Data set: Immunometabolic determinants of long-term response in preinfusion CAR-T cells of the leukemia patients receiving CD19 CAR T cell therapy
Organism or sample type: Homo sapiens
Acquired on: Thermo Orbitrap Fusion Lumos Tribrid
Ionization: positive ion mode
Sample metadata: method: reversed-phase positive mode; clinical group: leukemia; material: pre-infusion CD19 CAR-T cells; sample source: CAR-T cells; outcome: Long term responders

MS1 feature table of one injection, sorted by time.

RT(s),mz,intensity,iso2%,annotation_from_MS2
715,813.6843,2.0e6,-,
715,900.8010,1.9e6,-,
715,830.7487,1.9e6,-,
715,815.6998,2.9e6,16,SM 42:1;O2; C47H95N2O6P [M+H]+
715,810.5994,2.5e6,-,
715,603.5350,2.3e6,-,C39H72O5 [M+H-H2O]+
715,774.6008,1.7e6,14,
717,122.0964,2.0e6,-,C8H12N+
718,627.5350,2.8e6,-,C41H71O4+
718,909.5458,1.8e6,-,
718,226.9516,1.3e7,1,
718,614.6434,3.0e6,-,
718,158.9640,2.3e6,-,
719,122.0964,9.7e6,-,C8H12N+
719,202.2165,9.4e6,-,C12H28NO+
719,430.9139,4.5e6,-,
719,362.9265,3.1e6,-,
719,498.9015,1.9e6,-,
720,782.5689,1.3e7,19,C42H82NNaO8P+
720,756.5530,3.2e6,-,
720,808.5820,3.1e6,-,
720,804.5517,1.9e6,-,
720,118.0862,2.1e7,-,
720,806.5694,6.9e6,-,PC 38:6; C46H80NO8P [M+H]+
720,732.5542,5.9e6,-,
720,735.5732,3.7e6,5,
720,762.5925,3.4e6,5,
720,759.5731,2.1e6,-,
720,140.0681,1.8e6,-,
722,111.0916,1.0e7,-,C6H11N2+
722,112.0868,8.1e6,-,
722,151.0978,7.1e6,-,
722,192.1244,4.4e6,-,
722,126.1025,4.2e6,-,
722,217.1196,4.1e6,-,C10H13N6+
722,151.0353,3.7e6,15,
722,150.1026,3.0e6,-,
722,153.1135,2.7e6,-,
722,165.1134,2.6e6,-,
722,202.1086,2.5e6,-,
722,169.1083,2.5e6,-,
722,178.1088,2.2e6,-,
722,102.0338,2.1e6,-,
722,163.0977,2.1e6,-,
722,138.1025,2.0e6,-,
722,176.0931,1.9e6,-,
722,136.0868,1.7e6,-,
723,125.9862,1.2e7,-,
723,139.9878,1.0e7,39,
723,167.0127,8.3e6,-,
723,184.9857,6.1e6,38,
723,255.9442,3.4e6,-,
723,273.9170,2.7e6,-,
723,143.9968,2.1e6,-,
723,123.0403,1.7e6,-,
724,111.0201,7.9e6,-,
724,102.0338,3.7e6,-,
724,112.0178,3.6e6,-,
725,158.9613,2.1e6,-,
726,124.0868,9.5e7,-,C6H10N3+
726,124.0869,9.2e7,-,C6H10N3+
726,140.0818,4.4e6,-,C6H10N3O+
729,118.0862,2.0e6,-,
733,158.0028,1.7e6,-,
761,124.0869,1.8e6,-,
762,159.1127,1.7e6,-,
766,113.9636,2.3e6,-,
767,118.0862,1.7e6,-,
780,158.9613,4.7e6,-,
793,118.0862,1.7e6,-,
795,118.0862,1.7e6,-,
804,118.0862,1.7e6,-,
808,136.0617,5.5e6,-,
812,118.0862,1.8e6,-,
819,118.0862,1.7e6,-,
827,118.0862,1.8e6,-,
829,268.2456,8.8e6,-,
834,136.0617,6.2e6,-,
834,159.1127,1.8e6,-,
838,141.9586,2.6e6,-,
838,118.0862,1.7e6,-,
844,131.1178,2.5e6,-,C6H15N2O+
844,118.0862,2.2e6,-,
855,118.0862,2.0e6,-,
859,141.9586,2.4e6,-,
862,118.0862,2.2e6,-,
864,123.0553,2.2e6,-,
865,245.2296,1.7e6,-,
869,124.0523,2.6e6,-,
872,445.1201,1.7e6,-,
875,118.0862,2.1e6,-,
876,357.0673,2.9e6,-,
877,355.0700,1.7e7,-,
878,118.0862,1.8e6,-,
881,356.0705,4.9e6,-,
888,297.0826,3.8e6,-,
888,371.1013,4.7e7,19,
888,223.0637,7.3e6,-,
888,299.0619,2.7e6,-,
889,131.1178,2.1e6,-,C6H15N2O+
892,123.0553,2.2e6,-,
892,118.0862,1.7e6,-,
